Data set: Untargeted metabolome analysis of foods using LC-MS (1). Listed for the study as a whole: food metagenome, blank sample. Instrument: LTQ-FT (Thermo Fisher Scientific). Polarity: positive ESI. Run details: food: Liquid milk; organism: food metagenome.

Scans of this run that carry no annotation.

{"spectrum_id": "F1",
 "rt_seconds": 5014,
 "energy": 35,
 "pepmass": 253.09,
 "mz": [150.8984, 152.0385, 161.0415, 163.1088, 167.0221, 176.9588, 179.0137, 180.9571, 194.1336, 197.1718, 199.0069, 209.1239, 211.0624, 217.2019, 225.1551, 226.0905, 235.0537, 238.0619],
 "ab": [504, 88, 98, 62, 59, 71, 51, 42, 138, 53, 40, 55, 41, 380, 195, 53, 999, 143]}

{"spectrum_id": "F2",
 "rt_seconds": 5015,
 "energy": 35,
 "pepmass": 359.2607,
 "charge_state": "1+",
 "mz": [247.1747, 251.2498, 265.3253, 323.1644, 341.2627, 342.1880],
 "ab": [61, 161, 98, 46, 999, 40]}

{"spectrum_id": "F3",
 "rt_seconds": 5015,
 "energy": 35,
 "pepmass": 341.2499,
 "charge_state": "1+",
 "mz": [307.2969, 325.2072],
 "ab": [79, 999]}

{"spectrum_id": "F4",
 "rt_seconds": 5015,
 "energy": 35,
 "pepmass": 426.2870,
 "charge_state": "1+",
 "mz": [189.1687, 197.0860, 239.2685, 271.2683, 296.0272, 337.1261, 345.2963, 357.3657, 367.1567, 390.2229, 406.4585, 407.4104, 408.2392],
 "ab": [91, 64, 46, 123, 68, 55, 115, 148, 197, 153, 67, 190, 999]}

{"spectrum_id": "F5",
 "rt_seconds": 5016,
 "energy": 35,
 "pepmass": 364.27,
 "mz": [139.0639, 141.1041, 151.1718, 182.9875, 184.8739, 203.2499, 244.9061, 252.1247, 277.2587, 279.2731, 280.2851, 291.7596, 296.9036, 305.2242, 324.3586, 329.3369, 335.3544, 340.8087, 347.1647, 355.8777],
 "ab": [62, 97, 47, 82, 43, 61, 51, 82, 70, 190, 44, 47, 64, 937, 59, 76, 47, 86, 999, 277]}

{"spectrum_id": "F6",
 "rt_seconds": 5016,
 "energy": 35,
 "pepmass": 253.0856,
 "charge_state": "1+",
 "mz": [94.8832, 122.8661, 135.1499, 151.0486, 194.8395, 210.9298, 217.0748, 224.9998, 235.0680, 238.1513],
 "ab": [40, 49, 57, 236, 56, 50, 62, 78, 999, 136]}

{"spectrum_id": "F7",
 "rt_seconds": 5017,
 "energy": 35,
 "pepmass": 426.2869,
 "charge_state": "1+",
 "mz": [160.9572, 266.9869, 312.2097, 328.1454, 347.9835, 352.2960, 357.4427, 367.4449, 370.3583, 380.2594, 381.8500, 387.7838, 388.6764, 390.3446, 391.2153, 395.2156, 403.3424, 404.0773, 407.4316, 408.2068, 409.1997, 410.0864],
 "ab": [71, 107, 67, 184, 69, 262, 105, 103, 64, 101, 67, 57, 151, 517, 52, 150, 115, 94, 362, 999, 178, 63]}

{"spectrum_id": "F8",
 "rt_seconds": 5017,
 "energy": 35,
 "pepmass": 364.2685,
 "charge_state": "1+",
 "mz": [110.9012, 122.9452, 135.1763, 136.9958, 139.1494, 140.8275, 144.9847, 151.0140, 164.9422, 203.0480, 241.1987, 245.3042, 280.1674, 297.1593, 305.1124, 306.3620, 318.9063, 345.9351, 347.1514, 355.0596],
 "ab": [120, 140, 119, 87, 98, 50, 140, 50, 55, 164, 55, 113, 122, 61, 708, 78, 87, 999, 473, 91]}

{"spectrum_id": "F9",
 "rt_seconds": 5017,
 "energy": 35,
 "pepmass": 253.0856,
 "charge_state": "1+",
 "mz": [93.0080, 106.9686, 109.0134, 126.9798, 137.0357, 151.0461, 155.1783, 156.8487, 169.2085, 197.0471, 206.8976, 211.1785, 216.0946, 217.1572, 235.0263, 238.1060, 244.2151],
 "ab": [55, 53, 224, 41, 74, 568, 55, 45, 175, 100, 142, 170, 60, 42, 999, 66, 179]}

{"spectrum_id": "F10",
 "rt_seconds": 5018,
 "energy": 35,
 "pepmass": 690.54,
 "mz": [191.9158, 673.1235, 675.2178],
 "ab": [942, 999, 491]}

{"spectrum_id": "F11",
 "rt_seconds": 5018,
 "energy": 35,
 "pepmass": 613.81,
 "mz": [198.9805, 246.0073, 251.9723, 287.9349, 309.8975, 318.1840, 344.1002, 371.3364, 373.9442, 388.7499, 416.3550, 436.2717, 518.1675, 533.1540, 541.1971, 553.4050, 557.1807, 577.3284, 595.1349, 596.2515, 597.3197, 604.6398],
 "ab": [105, 85, 264, 61, 401, 48, 108, 70, 176, 96, 71, 105, 93, 130, 68, 132, 79, 44, 574, 999, 160, 189]}

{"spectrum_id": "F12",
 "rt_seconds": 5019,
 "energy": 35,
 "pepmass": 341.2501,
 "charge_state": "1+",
 "mz": [247.2123, 323.2477],
 "ab": [69, 999]}

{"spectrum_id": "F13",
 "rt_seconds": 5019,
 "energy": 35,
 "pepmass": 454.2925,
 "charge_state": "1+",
 "mz": [313.3282, 436.3137],
 "ab": [999, 77]}

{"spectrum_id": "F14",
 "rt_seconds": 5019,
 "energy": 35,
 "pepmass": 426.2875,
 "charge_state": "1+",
 "mz": [174.9529, 283.0645, 353.2389, 367.3405, 368.0664, 381.2417, 390.4435, 408.2370, 409.1722, 416.7509],
 "ab": [41, 68, 117, 52, 69, 61, 104, 999, 208, 44]}

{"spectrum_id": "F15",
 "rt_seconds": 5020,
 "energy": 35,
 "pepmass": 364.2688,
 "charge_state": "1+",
 "mz": [121.0665, 203.0512, 250.9493, 264.2710, 274.8734, 277.8061, 283.7037, 288.2333, 290.0998, 305.0220, 315.1638, 318.9849, 333.4067, 346.0957, 347.1086, 354.9915],
 "ab": [97, 53, 102, 129, 112, 126, 117, 92, 95, 999, 200, 106, 160, 176, 859, 179]}

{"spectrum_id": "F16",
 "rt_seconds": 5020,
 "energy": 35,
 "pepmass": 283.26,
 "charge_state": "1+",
 "mz": [109.0092, 121.0919, 123.0998, 139.0632, 151.0693, 183.2341, 194.9693, 225.1006, 247.1828, 265.2305, 274.3248],
 "ab": [49, 50, 70, 59, 42, 41, 45, 177, 186, 999, 42]}

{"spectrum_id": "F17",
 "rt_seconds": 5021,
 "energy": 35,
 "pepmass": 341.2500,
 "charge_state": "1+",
 "mz": [323.2682],
 "ab": [999]}

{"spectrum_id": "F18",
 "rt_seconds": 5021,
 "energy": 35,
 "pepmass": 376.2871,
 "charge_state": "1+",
 "mz": [243.0322, 320.1802, 327.3055, 341.1764, 359.1894],
 "ab": [43, 44, 261, 999, 519]}

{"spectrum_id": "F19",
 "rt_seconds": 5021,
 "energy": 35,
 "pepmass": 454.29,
 "mz": [313.3147, 435.7875, 436.4332],
 "ab": [999, 51, 87]}

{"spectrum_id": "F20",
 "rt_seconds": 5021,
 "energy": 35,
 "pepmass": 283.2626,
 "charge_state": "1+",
 "mz": [120.9730, 135.0606, 137.0208, 151.1920, 225.1151, 239.2932, 247.2781, 265.2169, 273.7357],
 "ab": [72, 64, 98, 50, 44, 81, 231, 999, 57]}

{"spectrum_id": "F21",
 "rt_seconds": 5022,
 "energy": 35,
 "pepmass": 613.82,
 "mz": [193.9817, 325.3164, 416.0378, 427.3167, 443.0901, 487.0187, 595.7547, 596.7169, 599.6470],
 "ab": [91, 161, 234, 94, 104, 205, 999, 95, 134]}

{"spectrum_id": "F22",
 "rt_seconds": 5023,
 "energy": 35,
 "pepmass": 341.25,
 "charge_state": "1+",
 "mz": [323.2723],
 "ab": [999]}

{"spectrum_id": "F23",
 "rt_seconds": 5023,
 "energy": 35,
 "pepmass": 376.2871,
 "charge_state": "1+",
 "mz": [159.1173, 169.0863, 181.1508, 191.0989, 199.9643, 245.1536, 247.0133, 248.8785, 263.2487, 327.2222, 341.2700, 345.1255, 348.0348, 359.2372, 367.0757],
 "ab": [63, 72, 52, 51, 62, 68, 43, 177, 44, 50, 999, 170, 82, 401, 72]}

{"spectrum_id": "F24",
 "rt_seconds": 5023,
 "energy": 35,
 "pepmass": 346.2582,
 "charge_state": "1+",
 "mz": [123.1379, 133.1361, 135.0804, 165.1093, 166.9966, 177.0862, 197.1454, 211.2484, 223.1171, 225.1305, 235.1325, 253.2813, 261.1859, 287.1729, 293.3332, 297.1134, 311.3578, 312.0033, 313.9737, 327.3426, 328.2469, 329.2368],
 "ab": [138, 112, 53, 154, 91, 53, 117, 79, 113, 123, 165, 140, 236, 98, 244, 59, 63, 98, 77, 61, 983, 999]}

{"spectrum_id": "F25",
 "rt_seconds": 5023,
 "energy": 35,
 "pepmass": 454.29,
 "mz": [313.3849, 436.1391],
 "ab": [999, 43]}

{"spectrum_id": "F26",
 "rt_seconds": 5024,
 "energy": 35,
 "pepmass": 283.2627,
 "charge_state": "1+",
 "mz": [135.1084, 149.0678, 163.0547, 183.1096, 224.9887, 237.2477, 265.2473],
 "ab": [151, 60, 137, 84, 95, 52, 999]}

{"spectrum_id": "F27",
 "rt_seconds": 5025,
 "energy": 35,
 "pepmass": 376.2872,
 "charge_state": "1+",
 "mz": [112.9855, 192.0760, 193.0049, 289.3284, 295.0652, 316.3492, 329.2583, 330.0225, 331.2062, 341.2946, 358.1210, 359.0003, 359.7166, 367.1120],
 "ab": [48, 99, 111, 52, 64, 111, 78, 87, 45, 999, 440, 713, 49, 74]}

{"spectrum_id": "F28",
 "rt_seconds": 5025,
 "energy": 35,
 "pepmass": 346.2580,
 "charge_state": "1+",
 "mz": [135.1519, 137.0592, 179.0847, 182.9286, 199.2231, 233.1570, 235.2734, 249.1147, 251.2112, 253.2604, 257.2236, 260.8444, 275.1808, 279.2431, 287.3346, 293.2899, 296.9460, 310.2517, 311.1129, 315.3015, 328.2747, 329.3106],
 "ab": [60, 108, 74, 203, 57, 77, 147, 81, 221, 97, 82, 65, 162, 444, 62, 303, 161, 149, 305, 155, 999, 216]}

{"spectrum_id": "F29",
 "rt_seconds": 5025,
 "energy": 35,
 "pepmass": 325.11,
 "mz": [143.0272, 145.0684, 167.1901, 187.0361, 195.1292, 268.1956, 269.1888, 288.9136, 307.2492],
 "ab": [74, 199, 49, 79, 47, 247, 999, 310, 409]}

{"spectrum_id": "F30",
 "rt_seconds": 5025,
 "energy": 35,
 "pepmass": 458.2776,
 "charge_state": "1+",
 "mz": [132.1208, 204.9968, 209.2574, 232.2703, 247.1002, 270.2815, 303.0317, 311.9171, 321.1804, 368.6633, 370.2047, 375.0283, 411.7647, 416.8605, 427.2326, 439.8813, 440.5090, 441.1192, 448.9732],
 "ab": [148, 156, 83, 45, 170, 75, 70, 55, 45, 138, 91, 60, 63, 396, 94, 999, 44, 237, 439]}

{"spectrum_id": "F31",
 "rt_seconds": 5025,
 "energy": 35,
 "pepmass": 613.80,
 "mz": [224.9005, 295.7238, 345.4282, 346.3422, 387.9428, 459.4149, 476.3723, 493.0541, 556.5987, 567.5673, 577.1319, 581.3580, 581.9948, 591.2968, 595.3961, 596.3096, 604.9059],
 "ab": [194, 858, 678, 347, 137, 180, 232, 182, 217, 138, 415, 194, 726, 209, 777, 999, 281]}

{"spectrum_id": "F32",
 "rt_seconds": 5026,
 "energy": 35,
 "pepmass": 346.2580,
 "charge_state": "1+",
 "mz": [128.9602, 133.0522, 138.9443, 149.0425, 153.0382, 155.0495, 161.0557, 183.0104, 204.1725, 217.1465, 220.0081, 221.2796, 227.0830, 246.8907, 251.1606, 253.1444, 261.1085, 272.0421, 293.2339, 327.9703, 329.0694],
 "ab": [253, 187, 286, 434, 130, 198, 119, 300, 432, 195, 179, 130, 113, 278, 206, 416, 304, 448, 206, 990, 999]}

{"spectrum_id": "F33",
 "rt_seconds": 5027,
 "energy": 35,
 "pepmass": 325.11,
 "mz": [171.1941, 211.2206, 212.1766, 258.9457, 268.1958, 269.2503, 270.8784, 289.1650, 307.2458],
 "ab": [42, 50, 108, 44, 814, 999, 117, 219, 359]}

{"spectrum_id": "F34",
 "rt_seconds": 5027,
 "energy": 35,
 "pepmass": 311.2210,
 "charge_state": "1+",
 "mz": [275.1899, 293.2284],
 "ab": [110, 999]}

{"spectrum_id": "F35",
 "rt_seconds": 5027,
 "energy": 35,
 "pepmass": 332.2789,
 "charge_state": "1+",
 "mz": [162.8288, 168.9182, 195.0830, 199.1173, 215.0107, 217.0005, 223.0863, 226.2133, 237.3001, 243.2433, 247.8517, 273.2418, 279.2625, 283.2299, 290.9653, 292.1492, 296.7857, 301.2480, 313.8803, 319.3535],
 "ab": [93, 75, 43, 92, 102, 151, 86, 68, 242, 163, 112, 49, 999, 259, 163, 60, 67, 80, 766, 72]}

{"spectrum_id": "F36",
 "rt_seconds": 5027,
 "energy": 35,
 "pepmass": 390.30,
 "mz": [341.2641, 358.8271],
 "ab": [999, 49]}

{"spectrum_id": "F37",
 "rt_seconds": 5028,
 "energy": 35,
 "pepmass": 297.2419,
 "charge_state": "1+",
 "mz": [221.0615, 239.1017, 261.2035, 279.2045],
 "ab": [47, 87, 85, 999]}

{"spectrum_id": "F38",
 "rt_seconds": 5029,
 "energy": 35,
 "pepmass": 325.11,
 "mz": [213.2280, 258.8330, 268.1887, 269.2326, 270.7780, 288.7160, 307.0625],
 "ab": [59, 42, 712, 999, 74, 124, 214]}

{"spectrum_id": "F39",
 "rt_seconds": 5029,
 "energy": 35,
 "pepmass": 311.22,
 "mz": [253.0765, 275.2096, 293.1475],
 "ab": [52, 65, 999]}

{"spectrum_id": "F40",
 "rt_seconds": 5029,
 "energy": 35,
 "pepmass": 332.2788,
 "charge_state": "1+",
 "mz": [118.9929, 133.1728, 139.0766, 145.1091, 177.1616, 178.9714, 187.1862, 193.0033, 198.8826, 223.1357, 224.7651, 235.1183, 238.9371, 240.8492, 243.2381, 244.0397, 252.7130, 272.2624, 297.0135, 301.0276, 314.0560, 314.9979],
 "ab": [131, 85, 139, 107, 284, 139, 164, 116, 101, 373, 231, 177, 532, 141, 127, 79, 116, 101, 332, 387, 999, 96]}

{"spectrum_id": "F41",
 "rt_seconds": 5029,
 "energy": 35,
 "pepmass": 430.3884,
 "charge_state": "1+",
 "mz": [167.1918, 238.1858, 269.1293, 299.1374, 318.2291, 339.9669, 340.7996, 356.2016, 363.1035, 368.3766, 371.1471, 389.0957, 399.1691, 406.9896, 412.3851, 413.3115],
 "ab": [44, 78, 63, 73, 169, 172, 197, 49, 345, 153, 367, 999, 234, 126, 435, 112]}

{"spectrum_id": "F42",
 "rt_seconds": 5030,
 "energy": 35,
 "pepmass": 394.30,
 "mz": [136.0831, 142.9719, 168.8878, 198.0587, 203.8505, 229.2610, 239.3021, 240.7899, 265.1033, 283.1493, 319.8965, 323.2156, 334.3667, 335.2497, 341.4109, 344.1500, 345.3686, 348.3132, 351.1210, 363.0815, 376.1808, 377.1758],
 "ab": [105, 123, 66, 63, 220, 101, 50, 69, 77, 91, 56, 387, 75, 68, 999, 78, 96, 64, 67, 168, 355, 290]}

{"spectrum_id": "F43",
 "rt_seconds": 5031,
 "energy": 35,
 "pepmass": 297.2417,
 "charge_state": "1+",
 "mz": [237.1873, 239.1311, 261.2022, 279.2515],
 "ab": [50, 100, 52, 999]}

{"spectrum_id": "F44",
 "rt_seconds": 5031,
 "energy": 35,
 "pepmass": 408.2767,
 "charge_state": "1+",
 "mz": [269.3387, 297.3033, 315.7146, 318.8536, 323.3331, 341.2257, 358.8303, 388.8120, 390.3184, 391.0898],
 "ab": [283, 328, 213, 120, 999, 318, 114, 710, 393, 329]}

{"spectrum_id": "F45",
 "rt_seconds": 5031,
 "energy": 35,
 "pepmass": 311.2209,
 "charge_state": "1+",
 "mz": [225.1390, 253.1137, 270.0314, 293.1508],
 "ab": [44, 103, 63, 999]}

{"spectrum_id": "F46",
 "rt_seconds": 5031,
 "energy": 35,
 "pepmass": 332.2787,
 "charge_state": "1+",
 "mz": [107.0000, 133.0420, 146.8666, 211.1183, 213.0139, 226.8705, 279.2299, 283.3436, 301.1285, 314.3902, 315.3137],
 "ab": [603, 305, 253, 266, 247, 180, 999, 245, 253, 948, 196]}

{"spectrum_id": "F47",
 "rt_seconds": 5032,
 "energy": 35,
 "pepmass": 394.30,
 "mz": [122.9542, 149.9466, 177.0391, 224.8969, 226.1713, 227.0390, 257.1162, 258.9346, 275.0726, 280.0620, 283.2800, 297.2998, 316.2047, 333.2996, 341.3502, 345.2314, 348.1943, 352.9673, 358.3163, 360.0852, 376.3785, 377.2075],
 "ab": [94, 145, 187, 81, 78, 92, 187, 73, 74, 150, 139, 114, 66, 88, 999, 487, 105, 235, 99, 120, 310, 118]}

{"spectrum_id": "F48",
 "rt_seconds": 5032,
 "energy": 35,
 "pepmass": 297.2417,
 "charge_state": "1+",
 "mz": [196.9803, 239.2329, 279.2565],
 "ab": [47, 119, 999]}

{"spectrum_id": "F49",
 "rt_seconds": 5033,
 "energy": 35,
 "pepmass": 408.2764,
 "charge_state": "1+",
 "mz": [146.9295, 195.1258, 197.1353, 241.2286, 242.9140, 245.0367, 265.1718, 267.1946, 284.8233, 323.3927, 341.2797, 366.9229, 373.0641, 377.0547, 390.2213, 391.3433],
 "ab": [116, 118, 124, 128, 148, 305, 197, 309, 128, 516, 999, 499, 848, 340, 443, 160]}

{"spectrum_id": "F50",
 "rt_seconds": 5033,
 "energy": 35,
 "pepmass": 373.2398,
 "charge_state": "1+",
 "mz": [156.9193, 172.9247, 201.0493, 253.2315, 255.1182, 265.2058, 279.3024, 283.1566, 301.2686, 327.0132, 327.9996, 337.3423, 355.2584, 356.3232],
 "ab": [47, 142, 50, 51, 55, 118, 274, 70, 57, 57, 42, 143, 999, 53]}

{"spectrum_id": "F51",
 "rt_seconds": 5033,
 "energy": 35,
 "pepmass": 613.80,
 "mz": [263.2625, 291.9069, 313.0546, 335.2370, 355.1580, 407.4387, 477.6937, 492.3517, 502.5046, 567.7174, 596.2902],
 "ab": [106, 130, 55, 46, 302, 85, 301, 66, 106, 130, 999]}

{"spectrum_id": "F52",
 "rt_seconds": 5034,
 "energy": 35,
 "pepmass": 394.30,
 "mz": [171.0308, 189.1621, 196.7755, 239.1399, 285.1906, 298.3495, 333.2099, 341.2687, 347.9157, 374.0295, 376.2032, 377.1000],
 "ab": [53, 54, 65, 48, 87, 54, 92, 533, 91, 87, 999, 113]}

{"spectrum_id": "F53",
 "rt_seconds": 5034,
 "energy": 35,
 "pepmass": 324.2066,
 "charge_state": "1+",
 "mz": [268.1971],
 "ab": [999]}

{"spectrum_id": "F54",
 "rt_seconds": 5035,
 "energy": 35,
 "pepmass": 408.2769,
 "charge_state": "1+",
 "mz": [147.0523, 176.0016, 185.0606, 193.1632, 198.9443, 226.7942, 256.2117, 257.1856, 259.1802, 294.9611, 323.2128, 337.3501, 341.3083, 346.0592, 348.1740, 359.1641],
 "ab": [89, 146, 111, 323, 166, 88, 102, 61, 260, 379, 999, 152, 669, 318, 68, 226]}

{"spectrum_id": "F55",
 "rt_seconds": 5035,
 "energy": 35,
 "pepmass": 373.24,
 "mz": [161.0238, 173.0112, 265.2406, 279.2214, 281.0591, 336.7872, 342.1647, 355.2924],
 "ab": [56, 44, 48, 216, 161, 54, 48, 999]}

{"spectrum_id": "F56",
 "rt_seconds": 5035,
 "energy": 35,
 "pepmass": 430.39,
 "mz": [311.3362],
 "ab": [999]}

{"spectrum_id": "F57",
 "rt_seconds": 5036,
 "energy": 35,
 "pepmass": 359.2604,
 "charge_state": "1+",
 "mz": [251.3044, 265.2430, 268.0837, 341.3190],
 "ab": [132, 133, 43, 999]}

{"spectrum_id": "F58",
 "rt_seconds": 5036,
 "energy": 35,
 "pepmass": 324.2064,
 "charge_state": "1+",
 "mz": [268.2057],
 "ab": [999]}

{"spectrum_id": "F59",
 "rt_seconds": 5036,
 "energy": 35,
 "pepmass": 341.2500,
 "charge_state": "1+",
 "mz": [307.3174, 325.2088],
 "ab": [59, 999]}

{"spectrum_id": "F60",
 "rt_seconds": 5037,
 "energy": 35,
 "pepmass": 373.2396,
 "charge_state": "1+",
 "mz": [160.8705, 225.1753, 255.0788, 256.7727, 259.1214, 265.2908, 279.2287, 281.1189, 282.7432, 285.3446, 336.3597, 345.1879, 350.2732, 355.2364, 356.1270, 357.1991],
 "ab": [42, 41, 60, 69, 49, 61, 225, 85, 40, 42, 101, 86, 102, 999, 81, 41]}

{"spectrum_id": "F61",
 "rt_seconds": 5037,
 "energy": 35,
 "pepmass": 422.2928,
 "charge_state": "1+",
 "mz": [155.1881, 159.0630, 165.0146, 175.0317, 187.1723, 196.0411, 203.1976, 205.0585, 221.1746, 235.1413, 277.3074, 281.1301, 313.2861, 337.1668, 355.2266, 356.6819, 371.8649, 378.1282, 387.0227, 391.1166, 404.1324, 405.3664],
 "ab": [238, 181, 167, 459, 129, 228, 149, 143, 278, 234, 395, 559, 368, 943, 999, 211, 114, 193, 890, 842, 875, 344]}

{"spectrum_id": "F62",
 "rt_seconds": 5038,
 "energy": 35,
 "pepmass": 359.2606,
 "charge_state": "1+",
 "mz": [247.2932, 251.2246, 265.2493, 290.9141, 323.2230, 341.2954, 349.9443],
 "ab": [70, 238, 50, 63, 69, 999, 44]}

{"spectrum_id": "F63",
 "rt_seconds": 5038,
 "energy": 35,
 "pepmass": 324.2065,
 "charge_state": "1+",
 "mz": [212.1950, 268.2396],
 "ab": [43, 999]}
